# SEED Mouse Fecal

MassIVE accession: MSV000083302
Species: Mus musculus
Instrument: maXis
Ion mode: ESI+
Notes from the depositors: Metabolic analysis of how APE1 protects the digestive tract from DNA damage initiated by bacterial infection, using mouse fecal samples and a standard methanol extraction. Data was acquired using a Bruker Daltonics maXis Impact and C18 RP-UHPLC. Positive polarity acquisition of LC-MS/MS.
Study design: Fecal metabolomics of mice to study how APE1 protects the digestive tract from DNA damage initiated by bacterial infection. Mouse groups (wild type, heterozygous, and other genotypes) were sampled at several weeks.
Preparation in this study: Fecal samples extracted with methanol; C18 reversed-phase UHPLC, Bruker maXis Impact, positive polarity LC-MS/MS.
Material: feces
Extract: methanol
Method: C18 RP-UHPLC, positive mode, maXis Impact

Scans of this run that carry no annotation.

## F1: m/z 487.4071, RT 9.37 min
487.4041 100
123.0409 15
485.3910 13
209.0759 13
137.0565 10
181.0816 8
237.1077 8
267.1163 6
255.1182 6
197.0753 6

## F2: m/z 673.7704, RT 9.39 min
673.7667 100
672.1672 8
123.0410 8
329.1530 6
137.0555 5
117.0896 5
255.1176 5
671.9186 5
447.2822 4
671.5138 4

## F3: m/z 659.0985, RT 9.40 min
659.0906 100
175.1305 8
255.1154 8
329.1527 8
197.0751 7
657.4997 6
117.0889 6
137.0565 6
237.1077 5
123.0399 5

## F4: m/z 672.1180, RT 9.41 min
123.0403 100
181.0818 76
117.0899 73
505.3248 71
668.7578 67
137.0560 67
329.1526 66
209.0750 56
197.0742 54
193.0816 52

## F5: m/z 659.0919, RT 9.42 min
659.0879 100
123.0394 9
197.0745 6
181.0805 5
117.0893 5
657.4915 4
137.0544 4
255.1160 4
133.0823 4
329.1495 4

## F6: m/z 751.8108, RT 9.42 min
751.8096 100
123.0393 4
133.0831 4
209.0733 3
255.1157 3
175.1302 2
181.0792 2
195.0956 2
211.0894 2
329.1514 2

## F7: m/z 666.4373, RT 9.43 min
117.0896 100
123.0396 98
181.0790 87
197.0742 80
137.0535 78
389.2413 77
505.3201 73
447.2774 72
237.1042 65
563.3657 65

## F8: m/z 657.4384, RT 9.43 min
123.0395 100
117.0886 90
195.0952 77
255.1147 69
505.3245 59
329.1517 54
137.0553 53
447.2817 53
389.2428 50
209.0730 49

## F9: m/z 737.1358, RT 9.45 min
737.1321 100
175.1289 4
197.0735 4
123.0388 3
117.0888 3
133.0832 3
181.0797 2
211.0895 2
209.0755 2
115.0739 2

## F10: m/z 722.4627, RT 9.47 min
722.4593 100
123.0388 4
197.0734 4
137.0548 3
117.0888 3
209.0743 3
329.1486 2
719.9478 2
99.0794 2
255.1160 2

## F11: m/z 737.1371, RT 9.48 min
737.1349 100
133.0829 3
117.0892 3
137.0544 3
123.0395 2
175.1292 2
115.0733 2
181.0814 2
209.0747 2
311.1403 2

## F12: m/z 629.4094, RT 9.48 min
629.4037 100
627.8893 10
123.0392 9
329.1503 9
181.0815 8
117.0892 7
255.1125 7
197.0741 6
195.0963 5
447.2831 5

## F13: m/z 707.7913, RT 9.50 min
707.7895 100
197.0752 4
123.0404 4
99.0801 3
115.0736 3
117.0899 3
181.0807 3
89.0595 3
133.0843 3
209.0755 3

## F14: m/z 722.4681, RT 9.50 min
722.4638 100
123.0399 5
137.0558 4
117.0907 4
197.0740 3
175.1298 3
195.0958 3
181.0797 3
255.1143 3
329.1532 3

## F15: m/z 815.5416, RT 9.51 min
815.5420 100
117.0893 3
175.1303 2
563.3640 2
505.3222 2
447.2840 2
389.2426 2
679.4523 2
621.4087 2
157.1202 1

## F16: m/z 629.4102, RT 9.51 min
629.4075 100
123.0399 10
627.8936 8
329.1529 8
117.0900 6
181.0805 5
237.1065 5
627.4811 5
389.2465 5
195.0952 4

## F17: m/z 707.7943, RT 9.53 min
707.7921 100
123.0406 5
117.0896 4
505.3245 3
329.1537 3
175.1320 3
99.0803 3
181.0806 2
447.2822 2
209.0775 2

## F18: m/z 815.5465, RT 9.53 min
815.5465 100
117.0896 3
447.2899 3
621.4100 2
505.3283 2
389.2462 2
563.3685 2
123.0398 2
175.1318 2
679.4530 2

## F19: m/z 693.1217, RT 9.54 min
693.1165 100
123.0418 4
117.0905 4
137.0563 3
329.1510 3
385.1815 2
197.0783 2
175.1315 2
251.1241 2
349.1815 2

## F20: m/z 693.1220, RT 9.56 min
693.1174 100
117.0899 4
123.0407 4
133.0851 4
389.2445 3
329.1524 3
175.1315 3
505.3186 2
237.1072 2
197.0756 2

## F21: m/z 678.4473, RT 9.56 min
678.4413 100
675.9275 10
675.6771 10
675.4268 10
117.0900 5
676.1788 5
197.0772 5
137.0561 4
123.0416 4
676.4268 4

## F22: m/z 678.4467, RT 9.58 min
678.4431 100
675.6761 8
675.9247 6
675.4214 6
117.0905 4
99.0793 4
197.0765 4
175.1320 3
123.0413 3
676.1830 3

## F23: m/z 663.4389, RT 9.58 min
663.4329 100
117.0906 6
175.1312 6
123.0418 6
197.0769 6
137.0568 5
329.1581 4
99.0806 4
447.2878 4
157.1226 4

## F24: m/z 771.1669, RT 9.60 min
771.1660 100
133.0858 4
123.0417 4
137.0555 3
117.0898 2
197.0760 2
209.0763 2
175.1322 2
181.0815 2
329.1547 2

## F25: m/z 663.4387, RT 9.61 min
663.4342 100
123.0413 6
197.0775 5
175.1313 4
117.0904 4
137.0568 3
389.2495 3
329.1550 3
255.1194 3
621.4088 3

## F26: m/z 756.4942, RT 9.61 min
756.4907 100
117.0900 3
123.0413 3
133.0858 2
99.0792 2
175.1324 2
193.0817 2
255.1191 2
87.0437 2
447.2695 2

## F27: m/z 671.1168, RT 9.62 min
117.0902 100
123.0419 90
329.1549 90
389.2495 62
181.0836 61
447.2903 59
255.1181 58
115.0751 56
505.3282 55
311.1430 54

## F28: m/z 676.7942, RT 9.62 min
673.4327 100
123.0406 69
673.0998 64
673.7688 60
329.1551 45
197.0759 44
447.2874 44
137.0552 44
181.0812 42
193.0823 39

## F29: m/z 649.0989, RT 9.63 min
649.0944 100
123.0411 6
117.0907 5
329.1567 5
255.1174 4
181.0828 3
447.2882 3
175.1323 3
646.5282 3
389.2486 3

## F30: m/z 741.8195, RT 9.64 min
741.8173 100
123.0415 3
197.0774 3
117.0905 3
209.0780 2
175.1309 2
137.0562 2
99.0805 2
237.1076 2
181.0817 2

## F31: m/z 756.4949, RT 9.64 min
756.4927 100
123.0411 4
117.0903 3
133.0854 2
197.0776 2
137.0569 2
175.1318 2
181.0820 2
237.1088 2
295.1500 2

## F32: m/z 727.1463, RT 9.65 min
727.1422 100
123.0413 4
117.0914 4
329.1533 2
255.1181 2
137.0569 2
195.1009 2
237.1079 2
181.0823 2
115.0761 2

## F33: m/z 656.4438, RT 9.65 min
653.6632 100
653.9155 90
123.0407 76
653.4186 76
117.0921 64
654.1641 52
255.1176 51
197.0771 50
329.1540 46
447.2910 45

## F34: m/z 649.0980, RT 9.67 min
649.0949 100
123.0417 5
389.2482 4
447.2882 4
197.0782 3
329.1536 3
117.0913 3
181.0830 3
233.1733 2
193.0835 2

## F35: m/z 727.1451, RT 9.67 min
727.1431 100
117.0911 3
123.0412 3
329.1555 3
197.0777 2
175.1323 2
133.0860 2
115.0761 2
177.1122 2
255.1192 2

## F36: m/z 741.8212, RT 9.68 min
741.8182 100
123.0422 3
117.0906 3
447.2850 2
137.0566 2
197.0788 2
175.1336 2
209.0777 2
621.4095 2
255.1194 2

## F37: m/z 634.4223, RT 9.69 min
634.4194 100
631.4027 10
631.6537 9
329.1546 6
631.9037 6
632.1585 4
117.0910 4
123.0421 4
255.1201 3
632.4027 3

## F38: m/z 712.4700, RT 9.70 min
712.4684 100
123.0419 3
133.0862 3
197.0777 3
209.0792 2
505.3223 2
195.0988 2
255.1202 2
117.0912 2
447.2874 2

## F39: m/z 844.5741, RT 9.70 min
844.5739 100
447.2892 3
790.5166 3
563.3743 2
505.3295 2
679.4583 2
117.0908 2
621.4158 2
790.8502 2
790.1803 2

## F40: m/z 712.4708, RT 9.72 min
712.4682 100
123.0412 3
117.0910 3
175.1324 3
447.2824 3
209.0775 3
389.2427 2
197.0771 2
195.0979 2
115.0754 2

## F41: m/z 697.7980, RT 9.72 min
697.7921 100
123.0413 4
117.0908 3
175.1319 3
197.0770 2
447.2906 2
389.2494 2
87.0439 2
133.0863 2
195.0989 2

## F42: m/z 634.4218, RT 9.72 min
634.4188 100
329.1553 11
631.6554 8
123.0408 7
631.4053 5
631.9089 5
181.0837 5
209.0768 4
632.1552 4
631.5211 4

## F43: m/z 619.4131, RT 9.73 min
619.4108 100
540.0023 72
558.0120 25
477.9871 25
475.9910 15
393.9697 15
455.9827 12
415.9680 10
413.9774 10
351.9609 7

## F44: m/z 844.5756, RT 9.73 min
844.5736 100
790.5157 12
790.1787 9
790.8534 8
791.1866 5
123.0411 3
175.1329 3
117.0912 3
181.0826 2
447.2917 2

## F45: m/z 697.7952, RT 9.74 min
697.7935 100
117.0914 4
123.0415 3
133.0858 2
175.1311 2
447.2897 2
233.1729 2
197.0776 1
115.0750 1
679.4561 1

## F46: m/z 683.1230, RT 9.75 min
683.1185 100
123.0405 6
197.0780 5
679.6871 4
181.0836 4
679.4423 4
137.0572 3
175.1318 3
679.9395 3
329.1562 3

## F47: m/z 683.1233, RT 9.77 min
683.1207 100
679.4435 3
123.0424 3
117.0911 3
175.1339 3
99.0814 2
115.0748 2
505.3343 2
197.0785 2
679.6894 2

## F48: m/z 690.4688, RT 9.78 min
329.1564 100
123.0416 97
117.0921 89
447.2875 84
197.0786 80
505.3318 76
363.1996 75
483.3030 70
454.2795 66
255.1199 66

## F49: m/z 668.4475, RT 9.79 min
668.4433 100
123.0424 4
117.0913 4
175.1320 4
137.0587 4
181.0827 3
329.1548 3
197.0786 3
447.2917 3
255.1192 3

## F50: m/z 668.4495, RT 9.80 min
668.4449 100
123.0422 5
117.0917 4
447.2909 3
175.1331 3
181.0841 3
237.1084 3
329.1555 2
197.0787 2
563.3755 2

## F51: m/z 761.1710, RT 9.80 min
761.1711 100
117.0918 2
137.0585 2
123.0420 2
133.0867 2
181.0823 2
197.0791 2
195.1029 1
87.0447 1
157.1230 1

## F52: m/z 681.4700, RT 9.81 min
679.4427 100
679.1901 78
123.0422 69
678.1120 69
678.4470 68
447.2913 65
117.0904 48
677.7796 47
175.1325 45
678.9352 40

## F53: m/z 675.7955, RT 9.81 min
117.0911 100
447.2923 70
389.2532 68
490.3127 68
175.1333 67
123.0418 67
329.1591 66
197.0780 63
133.0866 63
432.2690 56

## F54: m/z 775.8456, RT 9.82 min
775.8463 100
355.0706 3
123.0421 3
175.1329 2
99.0819 2
117.0922 2
197.0795 2
177.1142 2
181.0845 2
387.1968 2

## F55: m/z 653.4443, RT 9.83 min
653.4374 100
123.0426 5
175.1343 5
117.0912 4
108.0866 3
195.1004 3
505.3334 3
389.2513 3
181.0840 3
447.2927 3

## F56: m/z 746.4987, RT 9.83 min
746.4960 100
123.0421 3
175.1333 2
197.0791 2
137.0585 2
133.0866 2
117.0917 2
253.1048 1
251.1291 1
709.4684 1

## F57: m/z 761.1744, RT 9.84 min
761.1716 100
123.0426 3
197.0802 2
175.1339 2
117.0916 2
157.1231 2
99.0815 2
181.0841 2
137.0584 2
387.1997 1

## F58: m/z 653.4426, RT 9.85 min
653.4392 100
123.0433 4
447.2939 3
137.0582 3
175.1344 3
505.3344 3
117.0918 3
115.0759 3
389.2533 3
237.1114 2

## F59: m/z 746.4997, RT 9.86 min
746.4981 100
117.0924 3
175.1340 2
123.0433 2
197.0818 2
329.1562 2
195.1027 2
447.2904 2
133.0880 2
181.0833 2

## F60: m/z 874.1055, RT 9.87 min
874.1053 100
505.3372 3
563.3782 2
621.4187 2
737.5035 2
447.2936 2
872.5968 2
389.2542 2
679.4615 2
117.0920 2
